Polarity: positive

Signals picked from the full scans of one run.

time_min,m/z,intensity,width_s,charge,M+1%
11.59,460.300,1.9e1,8,-,-
11.59,130.973,1.9e1,4,-,-
11.59,561.194,1.9e1,5,-,-
11.59,982.545,1.5e1,5,-,-
11.59,110.524,8.1e0,4,-,-
11.60,558.171,1.5e1,6,-,-
11.60,541.268,1.3e1,3,-,-
11.60,467.121,1.2e1,5,-,-
11.61,558.188,1.8e1,6,-,-
11.61,287.137,9.1e0,3,-,-
11.62,471.259,2.0e1,4,-,-
11.62,506.265,1.1e1,4,-,-
11.62,392.191,1.1e1,5,-,-
11.63,597.317,5.3e1,15,-,-
11.64,139.991,3.6e1,17,-,-
11.64,412.216,2.2e1,3,-,-
11.64,561.386,1.2e1,6,-,-
11.64,533.374,1.1e1,3,-,-
11.65,508.279,2.0e1,5,-,-
11.65,113.020,1.9e1,14,-,-
11.65,524.301,1.4e1,3,-,-
11.66,336.269,4.5e1,14,-,-
11.66,102.094,1.3e1,12,-,-
11.68,542.324,2.1e1,3,-,-
11.68,101.076,9.9e0,5,-,-
11.69,537.319,5.6e1,4,-,-
11.69,280.236,2.3e1,4,-,-
11.70,338.289,2.0e1,5,-,-
11.71,633.215,1.7e1,4,-,-
11.72,490.272,2.1e1,8,-,-
11.72,140.996,1.7e1,3,-,-
11.72,101.509,8.1e0,4,-,-
11.73,111.524,2.8e1,12,-,-
11.73,241.895,1.6e1,5,-,-
11.73,560.381,9.3e0,4,-,-
11.74,113.969,4.5e1,8,-,-
11.74,637.208,1.4e1,4,-,-
11.74,313.291,8.1e0,5,-,-
11.75,243.892,1.3e1,7,-,-
11.75,537.312,3.9e1,4,-,-
